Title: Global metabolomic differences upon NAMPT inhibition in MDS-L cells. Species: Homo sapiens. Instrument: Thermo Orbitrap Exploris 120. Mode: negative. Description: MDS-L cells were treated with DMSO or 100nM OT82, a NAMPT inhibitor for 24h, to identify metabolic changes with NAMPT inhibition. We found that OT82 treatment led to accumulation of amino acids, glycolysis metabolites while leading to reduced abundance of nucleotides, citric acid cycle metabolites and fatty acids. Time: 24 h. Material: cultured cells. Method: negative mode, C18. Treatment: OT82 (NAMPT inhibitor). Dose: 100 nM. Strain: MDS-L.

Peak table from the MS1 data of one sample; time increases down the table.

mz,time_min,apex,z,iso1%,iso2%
359.207,1.80,5.0e4,-,-,-
371.207,1.80,4.9e4,-,-,-
382.129,1.80,4.8e4,-,-,-
287.186,1.80,4.6e4,-,-,-
210.041,1.80,4.1e4,-,-,-
157.051,1.80,4.0e4,-,-,-
457.244,1.80,3.6e4,-,-,-
384.250,1.80,3.7e5,1,19,-
301.166,1.80,2.9e5,-,-,-
456.181,1.80,2.5e5,-,-,-
355.110,1.80,1.5e5,-,-,-
338.245,1.80,1.5e5,-,-,-
319.133,1.80,1.3e5,-,-,-
247.072,1.80,1.2e5,-,-,-
242.070,1.80,6.9e4,-,-,-
357.107,1.80,5.3e4,-,-,-
367.176,1.80,3.8e4,-,-,-
227.041,1.80,3.6e4,-,-,-
497.167,1.81,3.6e5,1,28,-
173.118,1.81,2.7e5,1,14,-
287.114,1.81,2.6e5,-,-,-
245.139,1.81,2.3e5,-,-,-
273.134,1.81,2.3e5,-,-,-
519.149,1.81,1.1e5,-,-,-
323.090,1.81,8.6e4,-,-,-
451.329,1.81,8.0e4,-,-,-
453.211,1.81,6.1e4,-,-,-
235.101,1.81,5.5e4,-,-,-
337.106,1.81,5.5e4,-,-,-
339.181,1.81,4.8e4,-,-,-
237.113,1.81,4.7e4,-,-,-
397.187,1.81,4.4e4,-,-,-
355.140,1.81,4.2e4,-,-,-
116.072,1.81,3.8e4,-,-,-
395.148,1.81,3.6e4,-,-,-
268.983,1.81,2.7e5,-,-,-
627.409,1.81,2.2e5,-,-,-
497.335,1.81,2.2e5,-,-,-
624.434,1.81,2.2e5,-,-,-
312.973,1.81,1.6e5,-,-,-
713.474,1.81,1.6e5,-,-,-
682.349,1.81,1.5e5,-,-,-
289.166,1.81,1.2e5,-,-,-
113.024,1.81,9.8e4,-,-,-
217.108,1.81,9.5e4,-,-,-
101.061,1.81,9.0e4,-,-,-
333.192,1.81,8.6e4,-,-,-
275.114,1.81,8.1e4,-,-,-
389.145,1.81,7.9e4,-,-,-
381.132,1.81,7.3e4,-,-,-
333.119,1.81,7.0e4,-,-,-
301.121,1.81,6.9e4,-,-,-
610.419,1.81,6.4e4,-,-,-
281.143,1.81,5.8e4,-,-,-
339.145,1.81,5.6e4,-,-,-
559.276,1.81,5.5e4,-,-,-
128.961,1.81,5.5e4,-,-,-
117.056,1.81,5.1e4,-,-,-
385.223,1.81,4.5e4,-,-,-
207.051,1.81,4.3e4,-,-,-
737.518,1.81,4.2e4,-,-,-
427.234,1.81,4.0e4,-,-,-
408.151,1.81,3.8e4,-,-,-
247.119,1.81,3.3e4,-,-,-
115.076,1.82,3.4e5,-,-,-
345.155,1.82,3.3e5,-,-,-
227.129,1.82,2.0e5,-,-,-
279.127,1.82,1.8e5,-,-,-
303.145,1.82,1.7e5,-,-,-
289.129,1.82,1.5e5,-,-,-
162.046,1.82,1.3e5,-,-,-
498.289,1.82,1.2e5,1,47,-
180.056,1.82,1.1e5,-,-,-
262.096,1.82,1.0e5,-,-,-
163.025,1.82,7.6e4,-,-,-
193.087,1.82,7.1e4,-,-,-
207.103,1.82,5.7e4,-,-,-
345.119,1.82,5.0e4,-,-,-
383.207,1.82,4.7e4,-,-,-
159.030,1.82,3.4e4,-,-,-
448.307,1.82,1.2e5,-,-,-
359.135,1.82,1.0e5,-,-,-
298.943,1.82,7.8e4,-,-,-
71.014,1.82,7.0e4,-,-,-
245.176,1.82,5.5e4,-,-,-
219.088,1.82,5.1e4,-,-,-
342.200,1.82,3.6e4,-,-,-
257.103,1.83,3.4e5,-,-,-
389.182,1.83,1.6e5,-,-,-
259.119,1.83,1.3e5,-,-,-
273.098,1.83,1.1e5,-,-,-
211.061,1.83,8.0e4,-,-,-
377.076,1.83,7.9e4,-,-,-
93.001,1.83,7.8e4,-,-,-
305.124,1.83,7.4e4,-,-,-
223.101,1.83,6.7e4,-,-,-
197.118,1.83,6.5e4,-,-,-
293.080,1.83,6.3e4,-,-,-
185.082,1.83,3.1e5,1,15,-
87.009,1.83,2.5e5,-,-,-
249.153,1.83,1.4e5,-,-,-
319.140,1.83,1.2e5,-,-,-
157.069,1.83,1.1e5,-,-,-
303.109,1.83,9.8e4,-,-,-
269.103,1.83,9.6e4,-,-,-
321.111,1.83,9.3e4,-,-,-
225.077,1.83,7.3e4,-,-,-
392.156,1.83,6.3e4,-,-,-
346.159,1.83,6.3e4,-,-,-
313.148,1.83,5.9e4,-,-,-
344.979,1.83,5.7e4,-,-,-
295.155,1.83,4.5e4,-,-,-
325.129,1.83,4.0e4,-,-,-
406.172,1.83,3.5e4,-,-,-
202.026,1.83,3.4e4,-,-,-
365.137,1.83,2.4e5,1,23,18
377.022,1.83,2.0e5,-,-,-
175.080,1.83,1.6e5,-,-,-
377.182,1.83,1.5e5,-,-,-
389.218,1.83,1.5e5,-,-,-
343.176,1.83,1.2e5,-,-,-
300.048,1.83,1.0e5,-,-,-
379.153,1.83,9.7e4,-,-,-
303.181,1.83,9.4e4,-,-,-
403.161,1.83,9.2e4,-,-,-
391.197,1.83,7.9e4,-,-,-
263.060,1.83,7.0e4,-,-,-
325.148,1.83,6.5e4,-,-,-
209.082,1.83,6.3e4,-,-,-
367.032,1.83,5.9e4,-,-,-
96.009,1.83,5.5e4,-,-,-
142.051,1.83,4.7e4,-,-,-
311.113,1.83,3.6e4,-,-,-
317.124,1.84,3.3e5,1,17,-
89.024,1.84,1.9e5,-,-,-
375.166,1.84,1.6e5,-,-,-
283.111,1.84,1.4e5,-,-,-
307.095,1.84,1.4e5,-,-,-
363.166,1.84,1.2e5,-,-,-
146.025,1.84,1.1e5,-,-,-
119.035,1.84,8.7e4,-,-,-
361.150,1.84,8.3e4,-,-,-
315.109,1.84,8.3e4,-,-,-
380.051,1.84,7.1e4,-,-,-
197.082,1.84,6.7e4,-,-,-
427.219,1.84,6.0e4,-,-,-
141.056,1.84,5.0e4,-,-,-
153.056,1.84,4.4e4,-,-,-
129.019,1.84,4.2e4,-,-,-
241.108,1.84,2.5e5,-,-,-
353.032,1.84,2.3e5,-,-,-
175.062,1.84,1.6e5,-,-,-
333.156,1.84,1.6e5,-,-,-
423.179,1.84,1.1e5,-,-,-
587.307,1.84,1.1e5,-,-,-
267.160,1.84,1.1e5,-,-,-
319.176,1.84,1.0e5,-,-,-
355.018,1.84,9.5e4,-,-,-
363.060,1.84,9.3e4,-,-,-
433.208,1.84,8.8e4,-,-,-
297.171,1.84,7.5e4,-,-,-
163.076,1.84,6.9e4,-,-,-
259.191,1.84,5.4e4,-,-,-
313.202,1.84,4.3e4,-,-,-
109.041,1.84,3.2e4,-,-,-
387.202,1.85,3.4e5,1,18,-
300.044,1.85,3.2e5,-,-,-
301.041,1.85,2.3e5,-,-,-
301.103,1.85,2.0e5,-,-,-
329.124,1.85,1.5e5,-,-,-
343.125,1.85,1.2e5,-,-,-
279.048,1.85,1.1e5,-,-,-
353.137,1.85,1.1e5,-,-,-
355.029,1.85,1.0e5,-,-,-
225.150,1.85,1.0e5,-,-,-
227.092,1.85,8.9e4,-,-,-
199.098,1.85,8.5e4,-,-,-
394.976,1.85,8.0e4,-,-,-
254.176,1.85,8.0e4,-,-,-
379.117,1.85,7.8e4,-,-,-
251.129,1.85,7.6e4,-,-,-
302.132,1.85,7.5e4,-,-,-
167.071,1.85,6.3e4,-,-,-
450.198,1.85,6.2e4,-,-,-
367.153,1.85,4.6e4,-,-,-
409.163,1.85,4.6e4,-,-,-
340.003,1.85,4.2e4,-,-,-
261.098,1.85,4.2e4,-,-,-
310.164,1.85,3.6e5,-,-,-
302.073,1.85,2.9e5,-,-,-
259.155,1.85,2.9e5,1,17,-
276.058,1.85,2.8e5,1,28,-
201.113,1.85,2.5e5,-,-,-
264.158,1.85,1.8e5,-,-,-
315.137,1.85,1.8e5,-,-,-
267.073,1.85,1.7e5,-,-,-
155.071,1.85,1.6e5,-,-,-
403.234,1.85,1.6e5,-,-,-
300.135,1.85,1.4e5,-,-,-
445.245,1.85,1.3e5,-,-,-
